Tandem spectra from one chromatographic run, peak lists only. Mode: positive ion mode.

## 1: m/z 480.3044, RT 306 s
strong (>30%): 144.0787 337.2638 339.2794
medium (5-30%): 93.0394 95.0568 107.0584 121.0743 130.0608 149.1095 154.9870 162.0913 176.1080 184.0534 200.1096 216.0449 222.1180 236.1348 306.2635 308.2837 338.2682 340.2842 393.2898 436.3698 437.3755
weak (<5%): 81.0405 97.0365 98.9563 147.0925

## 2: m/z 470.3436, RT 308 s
strong (>30%): 162.0912 208.1006 470.3431
medium (5-30%): 70.0338 116.0450 209.1038 236.1343 378.2918
weak (<5%): 309.2103 337.2633

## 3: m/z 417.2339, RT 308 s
strong (>30%): 98.9566 154.9884 263.2233
medium (5-30%): 67.0246 79.0235 81.0402 83.0545 91.0256 93.0406 95.0574 97.0362 105.0434 107.0567 109.0745 119.0590 121.0766 123.0929 133.0785 135.0950 147.0943 161.1107 163.1280 236.1346 245.2117 264.2270 333.1637 351.1743 369.1887

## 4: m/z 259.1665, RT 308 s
strong (>30%): 202.0919 203.0996 259.1671
medium (5-30%): 136.9078 154.9180 159.0701 161.0859 173.0893 175.1010 187.0697 188.0737 189.0840 201.0835 216.1064 231.1699
weak (<5%): 174.0941 204.1005

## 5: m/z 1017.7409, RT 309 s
strong (>30%): 520.3585
medium (5-30%): 417.2920 433.2877 521.3621 522.3605
weak (<5%): 434.2915

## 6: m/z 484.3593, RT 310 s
strong (>30%): 130.0621 176.1083 222.1174 236.1340 484.3600
medium (5-30%): 84.0513 102.0279 223.1210 438.3538 468.3641

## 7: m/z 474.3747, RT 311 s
strong (>30%): 236.1337 474.3745
medium (5-30%): 237.1371 456.3633

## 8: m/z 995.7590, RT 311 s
strong (>30%): 498.3757 520.3573
medium (5-30%): 155.0477 433.2857 480.3646 496.3566 499.3784 500.3824 521.3621

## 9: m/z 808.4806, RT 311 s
strong (>30%): 392.2362 472.2058 808.4799
medium (5-30%): 374.2251 393.2392 433.2865 454.1950 473.2088 520.3590 790.4681
weak (<5%): 394.2475 474.2148 791.4748

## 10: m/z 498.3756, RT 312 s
strong (>30%): 236.1338 498.3756
medium (5-30%): 144.0789 237.1372 480.3643 481.3680

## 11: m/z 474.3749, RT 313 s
strong (>30%): 236.1338 474.3748
medium (5-30%): 237.1375 456.3637

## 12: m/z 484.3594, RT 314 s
strong (>30%): 84.0512 130.0620 176.1087 222.1171 484.3596
medium (5-30%): 102.0275 188.0519 223.1215 438.3523
weak (<5%): 159.0708

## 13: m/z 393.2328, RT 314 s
strong (>30%): 98.9569 154.9882
medium (5-30%): 81.0395 95.0565 109.0758 249.1479 353.1989 375.2981

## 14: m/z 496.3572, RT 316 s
strong (>30%): 409.2859
medium (5-30%): 236.1338 393.2904 410.2895 496.3572

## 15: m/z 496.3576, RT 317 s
strong (>30%): 236.1337 409.2862
medium (5-30%): 237.1373 393.2905 410.2900 480.3645 496.3571
weak (<5%): 482.3802

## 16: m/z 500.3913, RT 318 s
strong (>30%): 236.1338 500.3913
medium (5-30%): 237.1370 482.3798 498.3756

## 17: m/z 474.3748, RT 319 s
strong (>30%): 236.1337 474.3743
medium (5-30%): 144.0791 237.1368 456.3641 457.3673

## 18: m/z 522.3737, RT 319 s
strong (>30%): 184.0540 433.2868 435.3020
medium (5-30%): 104.0800 185.0563 337.2640 417.2912 419.3050 434.2898 436.3059 520.3530 522.3713

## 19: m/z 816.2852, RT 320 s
strong (>30%): 309.0648
medium (5-30%): 91.0257 291.0527 310.0682 321.0648 399.1153 520.3583 522.3723
weak (<5%): 400.1189 433.2879 521.3601

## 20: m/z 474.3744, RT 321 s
strong (>30%): 236.1340 474.3749
medium (5-30%): 144.0789 237.1367 337.2645 456.3624
weak (<5%): 130.0410 457.3676

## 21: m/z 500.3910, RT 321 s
strong (>30%): 236.1338 500.3911
medium (5-30%): 144.0791 237.1371 482.3799 483.3837 498.3753

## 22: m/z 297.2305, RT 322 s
strong (>30%): 169.1380 183.1186
medium (5-30%): 81.0399 93.0414 95.0574 107.0593 109.0746 121.0760 135.0929 184.1219 251.2226
weak (<5%): 141.1043

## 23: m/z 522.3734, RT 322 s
strong (>30%): 435.3025
medium (5-30%): 184.0540 419.3071 436.3060 522.3735
weak (<5%): 420.3104 437.3088

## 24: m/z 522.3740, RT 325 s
strong (>30%): 184.0539 435.3021
medium (5-30%): 104.0799 124.9749 185.0571 419.3068 433.2867 434.2888 436.3061 520.3545 522.3724
weak (<5%): 417.2913

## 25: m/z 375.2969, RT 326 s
strong (>30%): 157.0795 195.0992 209.1142 223.1310 235.1327 249.1482 250.1560 251.1636 375.2965
medium (5-30%): 69.0381 81.0398 83.0558 155.0629 173.1131 182.0887 183.0965 193.0838 194.0889 196.1053 197.1138 207.0983 208.1066 210.1210 211.1306 221.1152 222.1247 234.1248 236.1379

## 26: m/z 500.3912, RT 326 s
strong (>30%): 236.1337 498.3757 500.3911
medium (5-30%): 144.0792 237.1371 480.3649 482.3801

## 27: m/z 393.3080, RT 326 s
strong (>30%): 157.0792 195.0983 209.1151 221.1143 223.1328 235.1327 249.1496 250.1562 251.1635 375.2979
medium (5-30%): 69.0376 159.0951 175.0920 181.0804 183.0963 193.0828 197.1129 207.0995 208.1058 210.1199 211.1313 222.1210 233.1168 234.1246 236.1400 252.1698 267.1600 376.3004

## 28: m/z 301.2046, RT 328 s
strong (>30%): 131.0614 133.0772 159.0953 173.1122
medium (5-30%): 105.0429 109.0743 117.0442 134.0804 143.0628 145.0784 147.0948 157.0795 160.0983 171.0950 185.1131 199.1302
weak (<5%): 91.0252 118.0491 129.0453 155.0643 174.1159 181.0817

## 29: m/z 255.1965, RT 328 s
strong (>30%): 131.0615 143.0624 173.1120 185.1136
medium (5-30%): 128.0372 129.0450 132.0653 174.1157 186.1159
weak (<5%): 117.0439 144.0667 155.0632 157.0780 159.0941 171.0961

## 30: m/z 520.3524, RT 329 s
strong (>30%): 184.0541 433.2868
medium (5-30%): 104.0803 185.0576 337.2657 417.2920 434.2898 435.3023 520.3481
weak (<5%): 86.0670 124.9751 177.0334 418.2957

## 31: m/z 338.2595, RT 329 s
strong (>30%): 76.0085 81.0400 95.0576 109.0742
medium (5-30%): 67.0224 79.0240 83.0555 91.0262 93.0416 97.0380 97.0732 105.0423 107.0572 119.0594 121.0766 123.0925 133.0773 135.0923 136.0957 137.1094 147.0936 149.1102 161.1119 163.1272 175.1269 245.2126 263.2229 283.2499

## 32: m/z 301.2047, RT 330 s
strong (>30%): 131.0612 133.0771
medium (5-30%): 91.0252 105.0433 109.0750 117.0447 134.0804 143.0624 145.0797 147.0940 155.0639 157.0796 159.0946 171.0950 173.1121 185.1149 199.1289 255.1951
weak (<5%): 81.0404 95.0560 135.0921 183.0985 197.1126 299.1876

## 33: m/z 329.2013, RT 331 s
strong (>30%): 149.0735 187.0924 213.1106 271.1923
medium (5-30%): 109.0742 145.0425 147.0574 157.0431 159.0952 171.0596 175.0923 188.0958 189.1081 199.0934 201.1089 214.1145 227.1273 253.1811 269.1758
weak (<5%): 172.0652 272.1953

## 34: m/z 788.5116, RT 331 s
strong (>30%): 354.2550
medium (5-30%): 337.2640 355.2586 372.2657 452.2354 788.5108
weak (<5%): 338.2677

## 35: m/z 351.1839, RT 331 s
strong (>30%): 105.0415 107.0237 107.0599 117.0461 121.0774 123.0530 123.0899 133.0763 135.0940 145.0786 146.0781 149.0738 150.1112 159.0936 173.0739 199.1309 215.1304 253.1831 255.1991 257.1730 259.1922 261.2062 283.1507 301.1535 349.1682 349.2342 349.2766 351.1851

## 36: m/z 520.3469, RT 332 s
strong (>30%): 184.0539 433.2871
medium (5-30%): 86.0672 104.0797 124.9747 185.0574 337.2641 417.2925 434.2910 435.2979 517.3673 520.3523

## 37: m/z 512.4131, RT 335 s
strong (>30%): 236.1335
medium (5-30%): 89.0312 144.0791 237.1375 353.2404 468.3093 496.3969 509.3185 510.3194
weak (<5%): 357.1934 375.2067 497.4010

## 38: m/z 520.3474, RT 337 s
strong (>30%): 184.0539 433.2862
medium (5-30%): 86.0672 104.0800 124.9742 185.0582 337.2628 417.2912 418.2933 434.2910 435.2975 437.3204 517.3641
weak (<5%): 502.3231

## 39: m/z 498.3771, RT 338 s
strong (>30%): 236.1338 498.3751
medium (5-30%): 237.1375 480.3646
weak (<5%): 144.0795

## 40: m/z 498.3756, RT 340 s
strong (>30%): 236.1336 498.3749
medium (5-30%): 237.1378 480.3643
weak (<5%): 144.0792 481.3684

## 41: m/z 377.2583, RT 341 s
strong (>30%): 157.0790 159.0952 377.2563
medium (5-30%): 69.0382 83.0561 93.0405 107.0592 121.0740 149.1099 158.0820 160.0980 171.0981 183.0972 197.1128 209.1134 211.1320 223.1327 236.1413 237.1496 249.1482 250.1557 251.1644 252.1713 253.1772 293.2124 337.1945 338.1976 375.2952

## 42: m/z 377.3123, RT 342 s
strong (>30%): 157.0796 159.0953 251.1653 375.2958 377.3114
medium (5-30%): 69.0383 83.0555 107.0589 142.0540 149.1097 158.0830 171.0959 183.0985 185.1141 195.0985 197.1152 199.1293 209.1135 211.1297 223.1317 234.1257 235.1320 236.1382 237.1491 249.1481 250.1566 252.1711 253.1804

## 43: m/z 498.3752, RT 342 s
strong (>30%): 236.1338 498.3752
medium (5-30%): 237.1375 480.3641 484.3954
weak (<5%): 144.0795

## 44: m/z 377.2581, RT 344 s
strong (>30%): 377.2578
medium (5-30%): 157.0792 195.0979 209.1153 223.1318 235.1314 236.1389 249.1493 250.1559 251.1639 337.1946 375.2961
weak (<5%): 69.0376 95.0571 130.9772 182.0901 194.0899 197.1134 207.0977 208.1070 210.1222 211.1313 221.1167 222.1229 234.1244 252.1678 319.1838 338.1999

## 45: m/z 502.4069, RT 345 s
strong (>30%): 236.1338 499.3789 502.4066
medium (5-30%): 144.0791 237.1366 481.3670 484.3954 500.3845
weak (<5%): 337.1656 482.3720 485.4015

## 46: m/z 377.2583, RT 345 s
strong (>30%): 377.2581
medium (5-30%): 130.9777 148.9906 236.1388 249.1500 250.1555 319.1840 320.1869 337.1959 338.1999 375.2982
weak (<5%): 81.0396 83.0548 95.0581 105.0428 109.0751 133.0776 157.0794 159.0958 169.0768 183.0941 197.1051 223.1302 235.1324 251.1616 252.1672 355.2025 356.2129

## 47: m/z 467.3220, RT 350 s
strong (>30%): 159.0701 188.0515
medium (5-30%): 130.0405 146.0369 189.0546 205.0785
weak (<5%): 132.0572 144.0580

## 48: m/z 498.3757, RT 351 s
strong (>30%): 236.1338 498.3747
medium (5-30%): 237.1370 480.3636
weak (<5%): 144.0791 481.3664

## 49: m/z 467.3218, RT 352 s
strong (>30%): 159.0703 188.0514
medium (5-30%): 146.0370 189.0551 205.0794 465.2941
weak (<5%): 130.0409 132.0565 160.0727

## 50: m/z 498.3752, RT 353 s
strong (>30%): 236.1340 498.3749
medium (5-30%): 237.1376 480.3638 481.3682

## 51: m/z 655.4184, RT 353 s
strong (>30%): 655.4185
weak (<5%): 147.0918 173.1131 184.0557 187.0910 191.1610 192.1634 215.0403 253.1863 271.1923 299.1868 301.2027 317.1976 335.2443 337.1682 337.2604 338.1672 339.1806 341.2024 343.2183 353.1648 355.1788 357.1951 451.3613 635.4497 652.4500 653.3836 653.4373

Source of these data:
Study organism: Several mushrooms species
Mass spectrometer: impact HD
This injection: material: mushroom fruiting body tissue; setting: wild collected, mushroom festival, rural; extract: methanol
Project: Mount Pisgah Mushrooms 2019 Samples
